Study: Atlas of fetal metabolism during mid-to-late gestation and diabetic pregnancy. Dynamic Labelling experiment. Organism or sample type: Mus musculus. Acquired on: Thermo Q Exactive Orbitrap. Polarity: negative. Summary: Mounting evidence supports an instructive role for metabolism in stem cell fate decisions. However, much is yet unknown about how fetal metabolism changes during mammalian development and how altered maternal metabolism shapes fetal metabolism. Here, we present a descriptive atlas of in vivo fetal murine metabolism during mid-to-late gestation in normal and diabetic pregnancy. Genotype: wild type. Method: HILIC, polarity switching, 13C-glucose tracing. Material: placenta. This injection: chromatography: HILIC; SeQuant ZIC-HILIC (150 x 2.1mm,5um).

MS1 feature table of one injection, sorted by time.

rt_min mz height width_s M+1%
5.03 182.0558 5.6e4 16 -
5.03 206.0762 5.5e4 22 -
5.03 174.0157 4.1e4 16 -
5.03 106.9794 3.8e4 16 -
5.03 159.0914 3.4e4 16 -
5.03 110.0597 3.2e4 29 -
5.03 134.9717 2.9e4 55 -
5.03 185.0208 2.8e4 22 -
5.03 199.0963 2.8e4 84 -
5.03 278.1235 2.8e4 41 -
5.03 390.1329 2.7e4 22 -
5.03 297.0451 2.2e4 26 -
5.03 204.0787 2.0e4 12 -
5.03 210.0430 2.0e4 25 -
5.03 242.1137 1.5e4 41 -
5.03 207.1378 1.2e4 23 -
5.09 187.0407 1.5e5 13 -
5.09 337.0432 1.4e5 29 12
5.09 414.1691 1.4e5 16 -
5.09 155.0448 1.0e5 36 -
5.09 154.0496 7.9e4 29 -
5.09 137.0342 5.4e4 39 -
5.09 241.0375 4.0e4 13 -
5.09 221.0655 3.5e4 19 -
5.09 215.0661 3.1e4 64 -
5.09 158.0598 2.6e4 26 -
5.09 267.0974 2.3e4 55 -
5.09 124.0501 2.0e4 13 -
5.09 158.0445 1.9e4 26 -
5.09 350.1079 1.6e4 20 -
5.09 126.0546 1.5e4 76 -
5.14 136.0390 2.0e5 23 7
5.14 222.0972 4.9e4 30 -
5.14 103.0135 4.4e4 20 -
5.14 256.0930 2.8e4 22 -
5.14 404.1662 2.7e4 55 -
5.14 155.1063 2.0e4 135 -
5.14 457.1548 1.8e4 26 -
5.14 92.0491 1.8e4 16 -
5.14 302.9271 1.6e4 43 -
5.14 94.9822 1.4e4 17 -
5.20 75.0074 2.3e5 20 -
5.20 198.9530 1.6e5 59 -
5.20 197.9567 4.7e4 59 -
5.20 173.9561 3.7e4 56 -
5.20 155.9456 3.0e4 49 -
5.20 174.9534 2.8e4 49 -
5.20 199.9528 1.9e4 53 -
5.20 99.0179 1.6e4 51 -
5.20 294.1084 1.1e4 20 -
5.25 371.9731 2.3e5 20 -
5.25 242.0773 2.2e5 24 9
5.25 391.0313 1.5e5 13 -
5.25 213.0003 6.8e4 20 -
5.25 450.9467 6.5e4 23 -
5.25 363.0729 6.4e4 17 -
5.25 383.0456 5.9e4 10 -
5.25 180.0323 5.1e4 30 -
5.25 402.1062 3.9e4 17 -
5.25 217.0150 3.8e4 17 -
5.25 155.0143 3.6e4 17 -
5.25 173.0250 2.9e4 17 -
5.25 345.0110 2.7e4 20 -
5.25 188.9849 2.0e4 23 -
5.25 250.0062 2.0e4 13 -
5.25 185.0414 1.8e4 13 -
5.25 449.9502 1.7e4 14 -
5.25 289.0161 1.5e4 13 -
5.32 293.9963 1.7e5 23 -
5.32 145.0491 9.1e4 17 -
5.32 251.0027 7.0e4 30 -
5.32 113.0342 5.9e4 24 -
5.32 157.0241 5.3e4 20 -
5.32 220.9351 5.2e4 49 -
5.32 199.0366 3.7e4 27 -
5.32 355.0967 3.4e4 43 -
5.32 232.9920 2.8e4 27 -
5.32 110.0345 2.2e4 71 -
5.32 264.0593 2.2e4 17 -
5.32 281.1111 2.1e4 43 -
5.32 389.9836 1.4e4 17 -
5.32 250.9468 1.3e4 20 -
5.32 163.1115 1.1e4 20 -
5.37 292.1659 1.0e5 30 -
5.37 152.0218 8.6e4 20 -
5.37 108.0188 7.9e4 20 -
5.37 265.0434 7.0e4 23 -
5.37 377.1408 5.6e4 49 -
5.37 217.1070 2.9e4 20 -
5.37 362.1124 2.7e4 27 -
5.37 340.0686 2.5e4 17 -
5.37 138.9861 2.5e4 102 -
5.37 202.1184 2.0e4 20 -
5.37 219.0764 1.7e4 20 -
5.37 250.0358 1.5e4 37 -
5.37 167.1063 1.5e4 46 -
5.37 241.1184 1.3e4 30 -
5.43 146.0809 2.1e5 23 -
5.43 455.0830 8.6e4 23 -
5.43 293.1135 8.4e4 37 -
5.43 280.9021 7.3e4 43 -
5.43 390.9801 6.3e4 46 -
5.43 298.9126 5.5e4 43 -
5.43 437.0728 5.5e4 27 -
5.43 172.0228 3.7e4 17 -
5.43 255.1091 3.2e4 27 -
5.43 122.9661 2.9e4 40 -
5.43 116.0738 2.7e4 20 -
5.43 183.0399 2.5e4 17 -
5.43 233.0767 2.4e4 23 -
5.43 260.9172 2.2e4 53 -
5.43 275.9344 2.1e4 49 -
5.43 454.0864 2.0e4 30 -
5.43 132.9220 1.9e4 46 -
5.43 219.9389 1.7e4 40 -
5.43 279.9057 1.7e4 36 -
5.43 154.9583 1.6e4 61 -
5.43 420.1673 1.4e4 30 -
5.43 290.0284 1.3e4 33 -
5.43 156.9537 1.3e4 17 -
5.43 469.0105 1.3e4 23 -
5.43 255.0871 1.1e4 23 -
5.48 150.0407 2.2e5 20 -
5.48 173.0554 2.1e5 23 11
5.48 122.9743 1.2e5 62 -
5.48 81.0444 1.2e5 20 -
5.48 443.1228 8.5e4 27 16
5.48 225.0982 8.2e4 16 -
5.48 249.0065 6.9e4 17 -
5.48 125.0342 6.8e4 23 -
5.48 140.9849 6.2e4 56 -
5.48 181.0354 5.6e4 20 -
5.48 470.0072 4.5e4 40 -
5.48 194.9387 3.6e4 52 -
5.48 350.0840 3.0e4 33 -
5.48 320.8944 2.9e4 36 -
5.48 225.0540 2.7e4 30 -
5.48 174.9764 2.7e4 17 -
5.48 171.0398 2.7e4 23 -
5.48 380.9041 2.5e4 46 -
5.48 214.0824 2.5e4 20 -
5.48 396.8638 2.3e4 40 -
5.48 410.0408 1.7e4 40 -
5.48 139.0321 1.6e4 17 -
5.48 439.8744 1.5e4 33 -
5.48 141.0543 1.4e4 84 -
5.48 249.0541 1.3e4 33 -
5.48 114.9567 1.3e4 46 -
5.48 325.1834 1.2e4 49 -
5.48 272.0179 1.2e4 30 -
5.48 200.9499 1.2e4 43 -
5.53 258.9202 2.2e5 53 -
5.53 139.0056 2.1e5 42 -
5.53 206.0456 1.1e5 49 19
5.53 336.8974 1.0e5 49 25
5.53 189.0755 8.6e4 62 -
5.53 116.0663 8.2e4 13 -
5.53 116.0745 7.1e4 17 -
5.53 215.0461 6.4e4 49 -
5.53 79.9555 5.9e4 74 -
5.53 194.9047 5.4e4 36 -
5.53 143.0448 4.3e4 23 -
5.53 259.9199 4.2e4 53 -
5.53 253.0183 4.0e4 20 -
5.53 330.9958 4.0e4 23 -
5.53 358.8792 3.6e4 46 -
5.53 117.0674 3.5e4 17 -
5.53 166.0604 3.3e4 82 -
5.53 136.9900 3.1e4 39 -
5.53 179.0337 3.1e4 13 -
5.53 440.8709 2.9e4 46 -
5.53 148.0615 2.4e4 13 -
5.53 392.1664 2.4e4 26 -
5.53 491.9892 1.9e4 30 -
5.53 312.0102 1.7e4 30 -
5.53 311.1679 1.7e4 79 -
5.53 277.9305 1.6e4 43 -
5.53 298.0223 1.6e4 20 -
5.53 156.9428 1.6e4 40 -
5.53 272.0881 1.5e4 29 -
5.53 164.9826 1.3e4 30 -
5.53 272.8825 1.3e4 16 -
5.53 242.9603 1.0e4 40 -
5.59 125.0957 8.6e4 36 -
5.59 279.0978 5.9e4 33 -
5.59 338.1082 5.8e4 26 -
5.59 209.0783 3.7e4 33 -
5.59 161.0078 3.3e4 39 -
5.59 392.0305 3.2e4 46 -
5.59 335.9010 2.9e4 49 -
5.59 229.0706 2.8e4 81 -
5.59 165.0756 2.6e4 20 -
5.59 125.8988 2.5e4 67 -
5.59 166.0457 2.5e4 46 -
5.59 152.0009 2.3e4 19 -
5.59 328.9241 2.0e4 49 -
5.59 188.9382 2.0e4 27 -
5.59 217.0707 2.0e4 36 -
5.59 150.0658 1.8e4 40 -
5.59 166.0472 1.6e4 36 -
